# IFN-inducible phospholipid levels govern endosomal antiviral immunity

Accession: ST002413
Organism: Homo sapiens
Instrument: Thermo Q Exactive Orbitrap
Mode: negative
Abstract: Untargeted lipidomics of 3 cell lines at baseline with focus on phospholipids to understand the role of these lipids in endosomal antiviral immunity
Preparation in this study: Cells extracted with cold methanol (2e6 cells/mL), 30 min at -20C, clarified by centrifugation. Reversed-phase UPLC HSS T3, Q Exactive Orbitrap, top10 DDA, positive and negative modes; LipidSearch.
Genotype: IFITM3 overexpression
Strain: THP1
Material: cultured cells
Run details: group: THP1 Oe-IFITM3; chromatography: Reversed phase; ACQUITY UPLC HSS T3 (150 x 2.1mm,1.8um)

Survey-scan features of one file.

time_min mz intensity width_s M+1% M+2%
13.20 1454.0574 6.7e4 35 115 -
13.20 853.5374 5.9e4 12 - -
13.20 764.6029 5.5e4 12 - -
13.20 898.4764 3.6e4 11 86 -
13.20 873.5501 3.6e4 7 - -
13.20 885.4632 3.5e4 12 - -
13.20 1438.0352 3.2e4 12 - -
13.20 890.4636 2.8e4 8 - -
13.20 1034.6925 2.7e4 9 - -
13.20 180.6303 2.5e4 9 - -
13.20 1442.0635 2.5e4 11 - -
13.22 723.5854 4.1e4 12 - -
13.22 820.4937 3.8e4 7 - -
13.22 676.4950 3.5e4 20 - -
13.22 303.2339 3.1e4 12 - -
13.22 329.2497 2.9e4 14 - -
13.22 726.5319 2.7e4 12 - -
13.22 813.5326 2.2e4 8 - -
13.22 748.6405 2.2e4 9 - -
13.22 921.7147 1.9e4 7 - -
13.24 722.4620 6.2e4 11 42 -
13.24 780.4758 4.1e4 18 52 -
13.24 875.5218 3.9e4 11 - -
13.24 1475.0730 3.4e4 24 - -
13.24 268.0690 2.6e4 20 - -
13.24 171.0195 2.3e4 12 - -
13.27 859.5271 4.0e4 11 - -
13.27 876.5360 2.7e4 23 - -
13.27 379.2706 2.2e4 11 - -
13.27 402.1332 1.9e4 12 - -
13.29 1469.0871 4.8e4 23 - -
13.29 843.5351 2.4e4 12 - -
13.29 298.9439 2.0e4 15 - -
13.33 313.1758 2.7e4 22 - -
13.33 914.5564 2.6e4 9 - -
13.33 323.1698 1.7e4 8 - -
13.36 781.5374 8.8e4 24 56 20
13.36 842.5358 5.4e4 14 - -
13.36 681.5344 3.5e4 9 - -
13.36 837.5440 3.2e4 28 - -
13.36 1393.8617 2.6e4 11 - -
13.36 483.1535 2.3e4 22 - -
13.36 661.5073 2.2e4 9 - -
13.38 780.5344 6.0e4 18 - -
13.38 168.0021 3.1e4 16 - -
13.38 757.5623 3.0e4 16 - -
13.38 1341.8312 2.5e4 10 - -
13.38 327.1915 2.2e4 18 - -
13.40 833.5701 1.4e5 20 51 14
13.40 806.5508 4.0e4 18 - -
13.40 810.5274 2.5e4 18 - -
13.40 920.6428 2.4e4 26 - -
13.40 225.1862 2.1e4 8 - -
13.43 748.4756 1.1e5 14 - -
13.43 1438.0689 3.1e4 14 - -
13.43 899.5264 2.9e4 12 - -
13.43 638.4219 2.3e4 12 - -
13.43 1379.8458 2.2e4 15 - -
13.45 846.5077 5.2e4 11 - -
13.45 1060.7085 4.5e4 12 87 -
13.45 884.5061 3.6e4 9 - -
13.45 843.6522 2.1e4 8 - -
13.45 212.9792 1.9e4 16 - -
13.47 848.4574 1.2e5 15 43 -
13.47 832.4937 8.4e4 12 - -
13.47 806.4886 8.1e4 26 - -
13.47 187.1342 5.0e4 14 - -
13.47 1464.0868 4.6e4 8 78 -
13.47 1088.7397 3.4e4 8 - -
13.47 912.5389 3.0e4 42 - -
13.47 1486.0861 2.8e4 16 - -
13.47 1074.7237 2.8e4 26 74 -
13.47 507.3745 2.6e4 23 - -
13.47 187.3851 2.0e4 5 - -
13.49 536.5065 1.5e5 7 47 -
13.49 1494.1014 1.1e5 23 83 -
13.49 752.5506 1.0e5 11 - -
13.49 898.5246 6.5e4 9 - -
13.49 595.4901 5.8e4 5 - -
13.49 897.6025 5.3e4 12 - -
13.49 911.4771 5.1e4 11 - -
13.49 740.4929 4.8e4 18 - -
13.49 842.5571 4.6e4 14 - -
13.49 924.4947 4.6e4 12 82 61
13.49 646.4841 3.9e4 22 - -
13.49 1422.0377 3.8e4 7 58 -
13.49 948.5979 3.7e4 12 - -
13.49 1286.0432 3.2e4 5 - -
13.49 910.4788 2.9e4 9 - -
13.49 301.2183 2.0e4 7 - -
13.49 371.1571 1.9e4 13 - -
13.52 871.5876 1.2e5 24 - -
13.52 878.6318 6.5e4 19 52 -
13.52 936.5986 6.2e4 39 60 -
13.52 153.1026 5.3e4 34 - -
13.52 894.5866 5.0e4 20 - -
13.52 962.6146 4.5e4 8 - -
13.52 922.5814 4.0e4 38 74 -
13.52 756.5529 3.3e4 32 - -
13.52 164.0823 3.2e4 26 - -
13.52 950.6118 3.1e4 8 - -
13.52 681.5349 3.1e4 7 - -
13.52 754.5055 2.9e4 13 - -
13.52 1479.0689 2.9e4 8 - -
13.52 1367.8453 2.3e4 11 - -
13.52 756.4693 2.2e4 15 - -
13.54 920.6028 6.9e4 19 62 -
13.56 908.6413 1.1e5 12 53 -
13.56 855.5545 8.7e4 13 - -
13.56 1466.0813 5.9e4 15 - -
13.56 783.4937 5.6e4 19 - -
13.56 1483.0985 5.3e4 19 - -
13.56 906.5874 4.5e4 23 58 -
13.56 625.5186 4.1e4 7 - -
13.56 268.1926 2.1e4 27 - -
13.58 860.5439 1.5e5 13 57 21
13.58 780.5211 9.4e4 41 58 -
13.58 875.5659 7.9e4 13 - -
13.58 1448.0537 7.1e4 12 71 -
13.58 906.6265 5.8e4 58 - -
13.58 851.5197 5.6e4 19 42 -
13.58 922.6568 5.0e4 11 59 -
13.58 1190.7818 3.6e4 23 - -
13.61 761.5109 8.0e4 16 - -
13.61 755.5456 7.9e4 43 - -
13.61 1176.7652 3.8e4 15 - -
13.61 966.5240 2.6e4 8 - -
13.61 379.2702 2.3e4 12 - -
13.63 829.5381 1.2e5 15 - -
13.63 1496.1158 7.8e4 27 - -
13.63 753.5441 6.5e4 26 - -
13.63 1432.0778 4.3e4 17 72 -
13.63 866.4669 4.1e4 12 - -
13.63 980.5396 4.0e4 31 - -
13.63 798.4415 3.8e4 15 - -
13.63 1416.0836 3.3e4 13 - -
13.63 933.7291 2.9e4 43 - -
13.63 433.3367 2.8e4 105 - -
13.65 888.5880 1.2e5 34 26 -
13.65 1138.7495 5.2e4 12 - -
13.65 876.5103 4.9e4 20 - -
13.65 1124.7349 4.7e4 15 - -
13.65 982.5418 4.6e4 34 - -
13.65 830.6606 3.6e4 7 - -
13.65 955.5726 3.3e4 52 - -
13.65 940.5541 3.3e4 26 - -
13.65 1191.7857 3.1e4 13 - -
13.65 968.5253 2.9e4 19 - -
13.65 1015.8164 2.7e4 8 - -
13.65 207.6504 2.5e4 27 - -
13.65 269.1767 2.2e4 11 - -
13.67 874.5677 1.5e5 26 - -
13.67 804.6574 1.3e5 27 44 -
13.67 804.6420 7.3e4 23 - -
13.67 751.5733 5.3e4 8 - -
13.67 856.5671 4.9e4 41 - -
13.67 281.1075 4.6e4 184 - -
13.67 1042.8440 4.0e4 27 - -
13.67 1442.0964 3.4e4 13 73 -
13.67 891.6816 2.6e4 28 - -
13.67 171.0195 2.3e4 24 - -
13.67 201.3973 2.2e4 13 - -
13.67 523.3327 2.0e4 17 - -
13.69 888.5422 1.0e5 32 - -
13.69 702.5456 5.6e4 12 - -
13.69 1084.7639 5.2e4 32 94 -
13.69 995.5563 4.4e4 26 74 -
13.69 201.1464 4.4e4 23 - -
13.72 1497.1214 6.5e4 15 44 -
13.72 1070.7494 4.7e4 34 - -
13.72 918.5553 4.3e4 24 63 -
13.72 1098.7782 3.9e4 34 61 -
13.72 1164.7664 3.4e4 15 64 -
13.72 791.5967 3.0e4 5 - -
13.74 981.5419 7.1e4 23 - -
13.74 1150.7502 3.6e4 13 - -
13.74 772.5822 3.1e4 5 - -
13.74 857.5731 2.7e4 7 - -
13.74 1475.0786 2.2e4 15 - -
13.76 954.5709 6.3e4 41 - -
13.76 916.5736 5.9e4 41 - -
13.76 804.6798 4.8e4 26 - -
13.76 907.6300 4.8e4 45 - -
13.76 820.6440 3.6e4 8 - -
13.76 876.5516 3.4e4 35 - -
13.76 967.5249 2.8e4 23 - -
13.76 239.2020 2.6e4 11 - -
13.76 204.6505 1.9e4 13 - -
13.76 807.6293 1.9e4 11 - -
13.78 926.6139 1.3e5 54 57 -
13.78 903.5692 9.9e4 41 49 -
13.78 860.5683 7.1e4 45 - -
13.78 890.5593 6.6e4 36 - -
13.78 1096.7656 3.5e4 42 - -
13.78 1014.8145 3.2e4 35 - -
13.78 872.6337 3.1e4 8 - -
13.81 771.5746 1.2e5 8 - -
13.81 902.5583 9.7e4 32 - -
13.81 1071.7521 3.5e4 32 - -
13.81 158.8924 2.8e4 31 - -
